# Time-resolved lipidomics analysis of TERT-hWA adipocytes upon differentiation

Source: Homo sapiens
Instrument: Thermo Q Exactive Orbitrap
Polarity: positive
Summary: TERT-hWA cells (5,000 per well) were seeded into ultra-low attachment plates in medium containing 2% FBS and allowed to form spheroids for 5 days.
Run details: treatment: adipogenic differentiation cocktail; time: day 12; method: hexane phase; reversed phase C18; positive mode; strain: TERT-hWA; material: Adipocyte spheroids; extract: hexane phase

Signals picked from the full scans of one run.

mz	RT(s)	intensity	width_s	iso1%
946.7841	1132	1.7e5	32	70
801.6383	1132	1.5e5	11	-
328.0113	1132	1.4e5	59	-
437.8752	1132	1.3e5	41	-
309.2036	1132	1.2e5	40	-
288.9553	1132	1.2e5	217	-
393.2979	1132	1.1e5	33	-
369.8877	1132	1.1e5	32	-
505.8633	1132	1.1e5	35	-
344.8656	1132	1.0e5	35	-
559.5178	1132	8.8e4	24	-
351.0993	1132	8.6e4	22	-
685.4353	1132	8.5e4	43	-
951.7407	1132	7.6e4	11	-
256.8505	1132	7.2e4	40	-
252.9973	1132	6.8e4	333	-
372.1358	1132	6.3e4	22	-
388.2543	1132	5.5e4	35	-
943.7155	1135	3.7e5	14	58
863.7103	1135	3.3e5	22	56
358.2010	1135	2.4e5	43	-
284.9101	1135	2.2e5	49	-
410.8562	1135	2.2e5	41	-
950.8159	1135	2.0e5	14	72
569.4336	1135	1.9e5	24	38
429.2402	1135	1.8e5	38	31
379.9165	1135	1.8e5	40	-
478.8440	1135	1.7e5	35	-
311.9290	1135	1.4e5	46	-
614.8188	1135	1.2e5	40	-
372.0659	1135	1.0e5	43	-
480.8407	1135	1.0e5	38	-
558.8568	1135	9.9e4	43	-
317.1148	1135	9.1e4	30	-
587.5493	1135	8.9e4	24	-
274.8814	1135	8.8e4	40	-
286.9071	1135	8.4e4	35	-
616.8164	1135	7.5e4	30	-
267.1580	1135	6.6e4	30	-
641.8374	1135	6.4e4	27	-
425.2149	1135	6.1e4	30	-
350.9872	1135	5.9e4	14	-
450.3581	1135	5.5e4	11	-
731.5986	1137	2.8e5	16	57
478.3894	1137	1.9e5	54	-
412.8532	1137	1.4e5	43	-
399.3084	1137	1.0e5	330	-
626.8453	1137	8.9e4	43	-
548.8286	1137	8.9e4	35	-
493.4085	1137	8.8e4	51	-
422.3265	1137	8.5e4	27	-
260.1935	1137	6.4e4	38	-
626.2375	1137	5.6e4	32	-
1128.8036	1140	2.0e5	13	78
475.4150	1140	7.3e4	54	-
380.2794	1140	7.2e4	43	-
281.1650	1140	7.1e4	48	-
406.2801	1140	7.0e4	43	-
615.4869	1140	5.4e4	27	-
754.6931	1143	2.1e5	13	46
910.7851	1143	1.8e5	24	74
980.8602	1143	1.5e5	13	-
457.2775	1143	1.5e5	180	-
351.2430	1143	9.5e4	75	-
305.2519	1143	8.0e4	48	-
912.7972	1143	7.9e4	11	-
290.2841	1143	7.7e4	43	-
300.2167	1143	7.0e4	38	-
962.8381	1145	3.3e5	11	57
829.7277	1145	2.7e5	11	-
887.7764	1145	2.0e5	11	-
954.8427	1145	1.8e5	13	74
977.6555	1145	1.5e5	11	-
344.2278	1145	1.4e5	322	-
644.4943	1145	9.5e4	124	-
940.8347	1145	9.5e4	11	-
253.2160	1145	8.9e4	67	-
274.1709	1145	7.9e4	46	-
283.1903	1145	6.6e4	27	-
1055.6711	1148	3.7e5	13	58
987.6810	1148	3.7e5	13	63
950.7997	1148	3.7e5	11	54
949.7999	1148	2.8e5	13	-
268.2120	1148	2.2e5	435	-
936.6910	1148	2.0e5	13	-
870.8406	1148	1.7e5	11	-
352.3060	1148	9.3e4	354	-
285.2422	1148	7.8e4	32	-
306.2428	1151	8.9e4	260	-
283.2265	1151	8.6e4	65	-
284.2666	1151	7.4e4	419	-
936.8176	1156	3.1e5	21	90
399.2501	1156	1.7e5	24	-
925.7889	1159	3.0e5	13	-
439.3827	1159	1.7e5	397	-
527.4354	1159	1.6e5	806	-
526.8625	1159	1.5e5	13	-
355.2886	1159	1.0e5	93	-
309.2274	1162	1.6e5	1163	-
311.2573	1162	1.2e5	144	-
335.2212	1162	1.0e5	113	-
265.1798	1162	7.9e4	102	-
885.7733	1164	3.2e5	46	-
252.1889	1164	1.8e5	860	-
483.4091	1164	1.6e5	309	-
700.6295	1167	2.5e5	16	-
313.2733	1167	2.2e5	67	-
253.2161	1167	1.3e5	51	-
378.2490	1170	3.1e5	878	-
857.6375	1170	2.3e5	13	-
291.2531	1170	1.9e5	1160	-
573.4876	1170	1.2e5	19	-
273.1383	1170	9.1e4	24	-
582.5103	1172	2.5e5	46	-
852.7977	1172	2.2e5	19	-
293.1967	1172	1.7e5	852	-
388.2539	1172	7.1e4	22	-
910.7861	1175	2.2e5	19	89
495.4400	1175	1.5e5	14	-
974.8112	1175	1.3e5	32	-
256.8505	1175	9.9e4	45	-
846.8217	1178	2.5e5	16	-
789.6356	1178	2.0e5	19	70
956.8649	1178	1.4e5	32	71
932.8519	1178	1.3e5	16	-
362.7591	1178	5.5e4	22	-
869.6874	1180	3.5e5	22	29
807.7289	1180	1.2e5	45	-
351.2429	1180	1.1e5	53	83
322.1860	1180	8.8e4	43	-
881.6973	1183	1.6e5	21	73
328.2480	1183	7.5e4	16	-
252.9970	1183	7.5e4	43	-
381.3401	1183	6.6e4	56	-
943.7158	1186	2.3e5	16	73
556.4940	1186	1.2e5	48	-
778.7311	1186	1.1e5	19	-
292.2843	1186	1.1e5	45	-
560.4228	1186	9.2e4	43	-
315.2529	1186	8.8e4	51	-
315.1779	1186	6.9e4	21	-
267.1581	1186	5.7e4	43	-
311.9290	1188	1.5e5	32	-
907.6994	1188	1.4e5	11	-
437.8753	1188	1.1e5	35	-
838.8383	1188	8.4e4	24	-
651.8681	1188	6.7e4	13	-
324.2167	1191	2.8e5	40	-
383.2039	1191	2.4e5	37	-
379.9163	1191	1.6e5	40	-
342.8686	1191	1.6e5	32	-
760.8217	1191	1.4e5	35	-
414.3128	1191	1.4e5	43	-
478.8435	1191	1.3e5	38	-
770.8495	1191	1.2e5	35	-
699.2573	1191	1.2e5	43	-
490.8692	1191	1.1e5	37	-
682.8076	1191	9.5e4	32	-
480.8410	1191	8.9e4	27	-
982.8782	1191	8.9e4	21	-
828.8074	1191	8.7e4	29	-
708.5104	1191	8.3e4	29	-
257.1362	1191	7.9e4	53	-
274.8812	1191	7.5e4	21	-
556.8600	1194	3.1e5	37	-
492.4050	1194	3.0e5	43	-
284.9099	1194	2.1e5	37	-
478.3893	1194	2.0e5	43	30
917.6983	1194	1.8e5	13	-
891.7393	1194	1.7e5	29	64
354.8943	1194	1.7e5	37	-
464.3733	1194	1.6e5	48	-
264.2535	1194	1.4e5	570	-
412.8533	1194	1.2e5	37	-
546.8309	1194	1.1e5	35	-
614.8187	1194	1.1e5	27	-
260.1856	1194	9.7e4	53	-
771.6506	1194	8.6e4	24	-
505.8629	1194	8.5e4	27	-
626.8433	1194	7.7e4	24	-
358.2500	1194	7.5e4	38	-
641.8377	1194	7.2e4	19	-
261.2422	1194	6.9e4	32	-
284.9932	1194	6.9e4	27	-
366.2638	1194	6.4e4	37	-
332.2059	1194	5.3e4	11	-
823.6806	1197	3.5e5	32	55
634.8769	1197	2.8e5	45	-
335.1251	1197	2.7e5	29	-
955.7727	1197	2.1e5	19	66
447.9039	1197	1.9e5	37	-
692.8351	1197	1.9e5	51	-
299.1100	1197	1.8e5	40	-
358.2011	1197	1.8e5	43	-
422.8820	1197	1.8e5	32	-
410.8562	1197	1.7e5	35	-
576.5348	1197	1.4e5	29	-
515.8915	1197	1.2e5	32	-
429.2401	1197	1.2e5	22	-
369.8875	1197	1.1e5	29	-
344.8657	1197	1.1e5	29	-
251.0001	1197	9.9e4	40	-
558.8575	1197	9.5e4	32	-
573.8506	1197	9.2e4	16	-
309.2038	1197	8.2e4	43	-
301.9004	1197	8.0e4	11	-
571.4606	1197	7.9e4	45	-
422.3260	1197	7.5e4	19	-
370.1286	1197	7.4e4	45	-
374.0629	1197	7.1e4	29	-
750.7940	1197	6.7e4	35	-
377.3259	1197	6.4e4	45	-
317.1147	1197	6.3e4	11	-
638.6570	1197	5.9e4	24	-
446.8876	1197	5.8e4	16	-
829.6679	1199	3.1e5	13	62
624.8480	1199	2.6e5	40	-
702.8645	1199	1.7e5	48	-
255.0585	1199	8.1e4	32	-
363.2522	1199	8.1e4	45	-
548.8283	1199	7.7e4	29	-
372.0659	1199	7.4e4	38	-
352.2480	1199	7.0e4	21	-
1128.7973	1199	6.7e4	11	-
406.2799	1199	6.4e4	27	-
945.7315	1202	3.7e5	19	69
493.4081	1202	1.0e5	40	-
319.2242	1202	9.8e4	45	-
380.2795	1202	8.6e4	29	-
616.8148	1202	6.9e4	13	-
322.2220	1202	5.2e4	27	-
953.8341	1204	2.2e5	21	54
313.3660	1204	1.7e5	873	-
1130.8125	1204	8.8e4	32	-
416.3733	1204	8.8e4	32	-
976.8300	1204	8.5e4	21	-
750.5584	1204	7.6e4	35	-
874.6713	1207	3.3e5	11	64
603.5342	1207	2.9e5	19	47
912.8012	1207	2.9e5	43	74
1083.7010	1207	1.7e5	13	83
964.7216	1207	1.6e5	11	-
990.8733	1207	1.4e5	11	-
915.8191	1207	1.1e5	19	-
765.5754	1207	1.1e5	40	-
658.5098	1207	8.4e4	32	-
694.8308	1207	7.7e4	35	-
363.9295	1207	6.8e4	24	-
400.2970	1207	6.0e4	16	-
937.7002	1210	2.5e5	13	-
1015.7131	1210	2.3e5	13	59
857.7590	1210	1.7e5	16	-
409.3723	1210	8.4e4	782	-
388.2539	1210	7.2e4	13	-
306.2424	1212	1.0e5	45	-
273.1383	1212	8.1e4	13	-
399.3081	1212	6.3e4	40	-
938.7034	1218	3.4e5	24	56
849.5458	1218	2.4e5	16	-
551.4940	1218	2.2e5	11	-
853.6397	1218	2.2e5	16	-
834.5314	1218	2.0e5	16	-
863.3763	1218	1.9e5	16	-
1047.6571	1218	1.9e5	19	76
1125.6736	1218	1.8e5	19	-
395.3565	1218	1.3e5	964	-
462.1465	1218	1.1e5	64	-
290.2839	1218	9.1e4	72	-
665.4614	1218	9.1e4	768	-
368.4249	1218	8.3e4	40	-
276.1190	1218	6.7e4	26	-
913.6864	1220	3.7e5	26	-
452.3951	1220	2.9e5	1166	-
364.3423	1220	2.3e5	935	-
848.0695	1220	1.9e5	16	-
847.9718	1220	1.9e5	16	134
979.6678	1220	1.5e5	16	-
552.1967	1220	1.1e5	56	-
313.2356	1220	7.0e4	64	-
380.3374	1223	2.7e5	1133	-
368.2642	1223	8.7e4	42	-
362.2257	1223	8.6e4	24	-
272.2219	1223	8.3e4	72	-
384.3469	1223	7.2e4	21	-
1126.6764	1226	1.1e5	19	-
563.3693	1226	9.9e4	48	-
575.4431	1226	7.0e4	16	-
288.1802	1226	5.5e4	21	-
547.4719	1228	1.3e5	21	-
513.4193	1228	1.1e5	56	-
862.7474	1228	8.4e4	13	-
422.2897	1228	6.5e4	34	-
938.8369	1231	3.0e5	18	62
314.2689	1231	2.2e5	430	-
585.5282	1231	1.7e5	53	-
269.2104	1231	1.6e5	873	-
400.2331	1231	1.0e5	48	-
283.2263	1231	9.3e4	16	-
980.6707	1231	6.8e4	16	-
297.2426	1234	3.3e5	734	-
730.5832	1234	3.1e5	16	-
824.8638	1234	1.8e5	11	-
1099.6599	1234	1.8e5	16	59
312.3258	1234	1.5e5	42	-
333.2998	1234	1.3e5	274	-
948.7326	1234	1.3e5	26	-
823.4276	1234	1.2e5	16	-
713.5590	1234	1.1e5	13	-
379.2513	1234	9.1e4	19	-
912.6873	1236	3.6e5	34	-
562.3663	1236	2.5e5	938	-
1021.6383	1236	2.0e5	18	-
611.5441	1236	1.0e5	16	-
760.2211	1236	9.5e4	779	-
326.2536	1236	8.8e4	125	-
613.1833	1236	8.3e4	731	-
293.2106	1236	7.5e4	29	-
385.7754	1239	8.6e4	42	-
285.2980	1239	6.6e4	19	-
516.4258	1239	6.3e4	26	-
584.5248	1242	3.1e5	56	-
308.2797	1242	2.6e5	1217	-
295.2113	1242	7.3e4	66	-
893.7576	1244	3.0e5	32	67
839.7813	1244	2.9e5	34	-
610.5406	1244	1.9e5	53	-
286.2378	1244	1.2e5	473	-
300.2168	1247	1.1e5	236	-
306.2427	1247	1.0e5	245	-
256.1757	1247	9.4e4	771	-
979.8500	1247	7.5e4	18	-
811.7163	1249	1.2e5	13	-
252.9970	1249	8.2e4	42	-
400.2968	1249	6.5e4	37	-
883.7149	1252	3.6e5	16	63
947.7465	1252	1.7e5	16	-
839.7109	1252	8.8e4	29	-
499.9046	1252	5.6e4	34	-
978.8453	1255	9.7e4	21	-
867.6803	1255	9.0e4	29	-
559.5170	1255	7.1e4	24	-
378.9001	1255	6.1e4	29	-
320.3156	1255	6.0e4	35	-
841.6677	1257	3.1e5	27	53
815.7106	1257	3.0e5	16	47
940.8322	1257	1.3e5	29	64
780.7439	1257	1.3e5	19	-
957.7879	1257	9.7e4	27	-
573.8499	1257	8.4e4	27	-
708.5117	1257	8.3e4	83	-
358.2500	1257	7.0e4	21	-
260.1936	1257	6.7e4	21	-
684.8036	1257	6.5e4	21	-
261.2423	1257	6.5e4	40	-
921.7312	1260	2.3e5	11	-
569.4329	1260	1.3e5	19	-
429.2400	1260	1.1e5	24	-
255.0585	1260	1.1e5	29	-
480.8407	1260	8.9e4	37	-
505.8629	1260	8.9e4	32	-
815.6532	1260	7.9e4	19	-
616.8153	1260	7.4e4	21	-
393.2981	1260	7.4e4	16	-
651.8667	1260	7.2e4	29	-
553.4595	1260	7.0e4	13	-
443.3342	1260	7.0e4	16	-
638.6560	1260	6.7e4	16	-
301.9001	1260	6.5e4	34	-
414.1828	1260	6.4e4	24	-
325.2199	1260	6.1e4	21	-
857.6997	1263	3.0e5	16	55
626.8450	1263	1.0e5	317	-
283.1903	1263	8.9e4	782	-
374.0627	1263	6.9e4	27	-
587.5477	1263	6.7e4	19	-
408.9164	1263	6.3e4	24	-
470.2453	1263	5.4e4	24	-
975.7587	1265	2.1e5	19	63
358.2012	1265	1.8e5	280	-
945.8682	1265	1.2e5	13	-
560.4235	1265	9.2e4	542	-
286.9070	1265	8.3e4	21	-
272.2581	1265	8.2e4	45	-
838.8360	1265	8.0e4	80	-
352.2476	1265	7.2e4	58	-
317.1145	1265	7.0e4	13	-
422.3261	1265	6.7e4	19	-
385.7749	1265	5.9e4	32	-
270.9775	1265	5.5e4	19	-
332.9986	1265	5.1e4	24	-
986.9106	1268	3.7e5	16	67
933.7876	1268	2.9e5	21	72
972.8961	1268	2.0e5	19	79
903.7458	1268	1.5e5	13	-
441.2974	1268	1.1e5	29	-
694.8317	1268	7.4e4	61	-
283.2263	1268	7.0e4	64	-
251.1639	1268	6.8e4	74	-
264.9282	1268	6.8e4	35	-
685.4363	1268	6.5e4	19	-
